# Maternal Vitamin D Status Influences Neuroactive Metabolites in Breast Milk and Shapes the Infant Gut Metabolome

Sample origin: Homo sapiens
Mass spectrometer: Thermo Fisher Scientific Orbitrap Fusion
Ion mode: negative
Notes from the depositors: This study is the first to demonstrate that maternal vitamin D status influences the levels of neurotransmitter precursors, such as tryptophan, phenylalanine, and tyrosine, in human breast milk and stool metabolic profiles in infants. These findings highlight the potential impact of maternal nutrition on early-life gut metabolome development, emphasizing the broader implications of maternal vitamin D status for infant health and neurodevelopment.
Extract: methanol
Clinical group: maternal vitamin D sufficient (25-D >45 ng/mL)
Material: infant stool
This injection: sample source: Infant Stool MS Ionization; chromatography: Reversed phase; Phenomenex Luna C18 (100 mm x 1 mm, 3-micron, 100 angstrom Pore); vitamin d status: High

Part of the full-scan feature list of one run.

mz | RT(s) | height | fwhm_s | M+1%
465.322 | 1066 | 2.3e4 | 11 | 35
418.213 | 1067 | 4.7e4 | 8 | -
463.187 | 1067 | 4.2e4 | 11 | -
465.222 | 1067 | 3.0e4 | 8 | -
362.983 | 1068 | 2.5e4 | 34 | -
464.219 | 1069 | 1.1e5 | 8 | -
615.282 | 1069 | 4.4e4 | 7 | 32
362.956 | 1069 | 2.0e4 | 14 | -
598.208 | 1069 | 2.7e4 | 8 | -
525.216 | 1069 | 2.4e4 | 7 | 35
475.268 | 1070 | 6.1e4 | 8 | 29
368.190 | 1070 | 5.0e4 | 16 | 25
443.257 | 1070 | 4.7e4 | 8 | 28
343.118 | 1071 | 3.0e4 | 8 | 28
594.364 | 1072 | 8.4e4 | 8 | 36
531.300 | 1072 | 3.5e4 | 25 | 30
404.292 | 1074 | 2.4e4 | 8 | -
461.291 | 1075 | 4.6e4 | 10 | 27
117.056 | 1075 | 3.7e4 | 204 | -
479.301 | 1075 | 2.2e4 | 16 | -
145.931 | 1076 | 6.5e4 | 37 | -
599.343 | 1076 | 2.5e4 | 8 | -
362.956 | 1076 | 2.5e4 | 16 | -
501.216 | 1077 | 2.9e4 | 12 | 29
145.051 | 1077 | 4.0e4 | 6 | -
146.939 | 1077 | 3.4e4 | 31 | -
158.082 | 1078 | 1.3e5 | 43 | -
231.932 | 1078 | 2.9e4 | 31 | -
221.082 | 1079 | 4.0e4 | 8 | 14
546.337 | 1079 | 2.2e4 | 16 | -
190.928 | 1080 | 5.8e4 | 31 | -
473.239 | 1080 | 2.8e4 | 8 | -
591.343 | 1080 | 2.7e4 | 7 | 43
468.333 | 1080 | 2.1e4 | 8 | -
370.205 | 1080 | 1.2e5 | 10 | -
329.233 | 1081 | 3.0e4 | 17 | 26
227.129 | 1081 | 2.7e4 | 10 | 16
352.853 | 1081 | 2.4e4 | 27 | -
236.930 | 1081 | 2.0e4 | 30 | -
371.209 | 1081 | 2.6e4 | 10 | -
392.292 | 1082 | 8.6e4 | 8 | 24
509.312 | 1082 | 5.9e4 | 9 | 36
174.956 | 1082 | 5.3e4 | 31 | -
192.929 | 1082 | 2.0e4 | 30 | -
112.986 | 1083 | 6.9e4 | 34 | -
518.349 | 1084 | 4.1e4 | 9 | -
643.406 | 1084 | 2.9e4 | 8 | 34
413.200 | 1085 | 7.4e4 | 20 | -
492.354 | 1085 | 5.5e4 | 8 | 28
545.314 | 1085 | 2.3e4 | 6 | 34
463.306 | 1086 | 1.0e5 | 10 | 27
520.328 | 1086 | 5.4e4 | 7 | 31
145.051 | 1086 | 3.6e4 | 5 | -
513.289 | 1086 | 2.5e4 | 17 | 34
634.396 | 1087 | 5.1e4 | 10 | 37
511.328 | 1087 | 4.7e4 | 13 | 32
456.231 | 1087 | 2.5e4 | 21 | -
346.205 | 1087 | 7.9e4 | 9 | -
374.327 | 1088 | 6.1e4 | 6 | 25
583.312 | 1088 | 2.7e4 | 6 | -
362.983 | 1088 | 2.5e4 | 16 | -
495.333 | 1088 | 8.0e4 | 8 | 33
553.209 | 1089 | 4.2e4 | 15 | 26
407.261 | 1090 | 2.5e4 | 6 | -
552.203 | 1091 | 1.2e5 | 15 | -
453.245 | 1091 | 8.8e4 | 6 | -
555.211 | 1091 | 2.7e4 | 15 | 36
445.254 | 1092 | 7.1e4 | 12 | 34
507.205 | 1092 | 2.3e4 | 14 | -
113.323 | 1092 | 2.2e4 | 11 | -
456.294 | 1092 | 8.0e4 | 11 | -
525.216 | 1092 | 7.9e4 | 12 | 33
453.257 | 1092 | 3.2e4 | 7 | -
444.261 | 1093 | 6.5e4 | 12 | -
451.306 | 1093 | 4.0e4 | 11 | -
454.269 | 1093 | 3.0e4 | 9 | -
503.268 | 1093 | 3.0e4 | 15 | -
495.296 | 1093 | 2.1e4 | 11 | -
113.321 | 1094 | 4.1e4 | 11 | -
454.273 | 1094 | 3.2e4 | 7 | -
497.312 | 1094 | 2.3e4 | 12 | -
454.280 | 1095 | 3.3e4 | 6 | -
552.333 | 1095 | 5.1e4 | 12 | -
407.300 | 1095 | 2.7e4 | 6 | -
506.349 | 1096 | 4.7e4 | 11 | -
453.314 | 1096 | 2.1e4 | 8 | -
450.591 | 1097 | 2.1e4 | 5 | -
456.004 | 1097 | 2.1e4 | 6 | -
117.019 | 1097 | 4.7e4 | 3 | -
112.986 | 1097 | 4.2e4 | 4 | -
129.056 | 1098 | 1.0e5 | 4 | -
441.241 | 1099 | 6.3e4 | 9 | 32
550.187 | 1099 | 3.7e4 | 9 | 44
117.019 | 1099 | 4.3e4 | 2 | -
523.201 | 1099 | 3.1e4 | 10 | -
131.071 | 1100 | 1.1e5 | 4 | -
473.252 | 1100 | 6.0e4 | 9 | 28
444.333 | 1101 | 8.1e4 | 7 | 30
145.051 | 1102 | 3.2e4 | 4 | -
627.374 | 1103 | 2.1e4 | 7 | -
362.983 | 1103 | 2.4e4 | 12 | -
488.359 | 1103 | 2.2e4 | 8 | -
456.231 | 1104 | 2.9e4 | 28 | 17
471.222 | 1104 | 3.6e4 | 18 | -
455.238 | 1105 | 9.7e4 | 31 | -
112.986 | 1106 | 6.9e4 | 10 | -
117.019 | 1106 | 5.4e4 | 5 | -
445.190 | 1106 | 2.5e4 | 24 | -
550.318 | 1107 | 5.0e4 | 8 | 37
539.113 | 1107 | 3.1e4 | 17 | -
471.232 | 1107 | 3.0e4 | 17 | -
634.305 | 1107 | 2.4e4 | 20 | 44
489.264 | 1107 | 2.3e4 | 9 | -
471.242 | 1108 | 7.7e4 | 23 | 28
599.251 | 1109 | 4.1e4 | 9 | 38
117.019 | 1110 | 5.4e4 | 4 | -
411.184 | 1111 | 6.6e4 | 25 | -
643.406 | 1111 | 4.1e4 | 8 | 36
362.983 | 1111 | 2.3e4 | 13 | -
311.186 | 1111 | 2.0e4 | 8 | 28
448.307 | 1111 | 1.0e5 | 7 | 26
145.051 | 1112 | 3.9e4 | 12 | -
376.252 | 1112 | 2.1e4 | 11 | -
335.186 | 1113 | 2.1e4 | 9 | 22
499.355 | 1113 | 2.3e4 | 17 | 21
517.284 | 1113 | 2.2e4 | 20 | -
131.071 | 1114 | 1.2e5 | 117 | -
470.349 | 1116 | 5.2e4 | 7 | 25
415.216 | 1116 | 4.1e4 | 28 | -
589.303 | 1116 | 3.5e4 | 20 | 41
437.291 | 1116 | 2.7e4 | 17 | -
369.193 | 1116 | 2.3e4 | 9 | -
240.067 | 1116 | 2.3e4 | 7 | -
416.198 | 1116 | 2.5e4 | 13 | 28
362.956 | 1116 | 2.3e4 | 9 | -
331.249 | 1117 | 1.1e5 | 8 | -
323.222 | 1117 | 2.4e4 | 8 | -
368.190 | 1118 | 9.6e4 | 9 | -
117.019 | 1119 | 5.6e4 | 5 | -
362.983 | 1119 | 2.4e4 | 9 | -
537.097 | 1119 | 2.0e4 | 9 | -
189.056 | 1119 | 3.4e4 | 10 | 14
332.252 | 1119 | 2.3e4 | 8 | -
344.979 | 1119 | 5.6e4 | 496 | -
385.238 | 1120 | 2.4e4 | 7 | 33
593.359 | 1122 | 3.0e4 | 8 | 37
489.316 | 1125 | 3.5e4 | 28 | 31
362.956 | 1125 | 2.5e4 | 17 | -
372.221 | 1126 | 7.1e4 | 12 | 25
465.322 | 1127 | 1.3e5 | 9 | -
207.931 | 1127 | 4.1e4 | 116 | -
481.317 | 1127 | 3.0e4 | 11 | -
145.051 | 1128 | 3.8e4 | 11 | -
280.983 | 1128 | 2.4e4 | 229 | -
202.071 | 1129 | 2.1e4 | 4 | -
112.986 | 1130 | 7.4e4 | 24 | -
117.019 | 1130 | 6.0e4 | 5 | -
362.983 | 1130 | 2.4e4 | 13 | -
520.364 | 1130 | 1.1e5 | 9 | -
563.289 | 1130 | 3.2e4 | 12 | 31
530.279 | 1131 | 5.9e4 | 12 | 28
521.368 | 1132 | 3.7e4 | 8 | 20
144.992 | 1132 | 2.0e4 | 481 | -
443.182 | 1132 | 3.2e4 | 21 | -
117.019 | 1133 | 6.1e4 | 4 | -
129.056 | 1134 | 1.3e5 | 217 | -
505.140 | 1134 | 5.6e4 | 15 | -
375.238 | 1134 | 4.5e4 | 8 | 23
313.238 | 1135 | 2.7e4 | 13 | 24
112.986 | 1135 | 7.5e4 | 3 | -
117.929 | 1135 | 4.1e4 | 28 | -
458.258 | 1136 | 3.3e4 | 9 | 25
362.956 | 1136 | 2.4e4 | 19 | -
112.986 | 1137 | 7.6e4 | 3 | -
506.349 | 1137 | 4.1e4 | 9 | 29
145.051 | 1137 | 3.7e4 | 8 | -
233.931 | 1138 | 3.2e4 | 118 | -
117.019 | 1139 | 6.1e4 | 5 | -
515.280 | 1139 | 2.6e4 | 8 | 38
433.259 | 1140 | 4.6e4 | 9 | -
309.171 | 1141 | 5.5e4 | 9 | -
241.145 | 1141 | 1.2e5 | 15 | 15
173.082 | 1141 | 2.1e4 | 220 | -
514.284 | 1141 | 2.0e4 | 12 | -
479.301 | 1142 | 1.2e5 | 9 | 31
383.153 | 1142 | 3.2e4 | 26 | -
444.178 | 1143 | 3.4e4 | 20 | -
511.328 | 1144 | 3.9e4 | 9 | -
457.226 | 1144 | 3.0e4 | 21 | -
556.355 | 1144 | 3.1e4 | 9 | -
117.019 | 1145 | 5.8e4 | 3 | -
520.386 | 1145 | 5.5e4 | 11 | -
158.082 | 1145 | 1.4e5 | 59 | -
117.929 | 1145 | 4.0e4 | 4 | -
467.301 | 1146 | 3.7e4 | 9 | -
362.983 | 1146 | 2.6e4 | 23 | -
117.019 | 1147 | 5.6e4 | 3 | -
429.195 | 1148 | 1.1e5 | 14 | -
144.067 | 1148 | 5.9e4 | 219 | -
552.333 | 1148 | 3.1e4 | 9 | 42
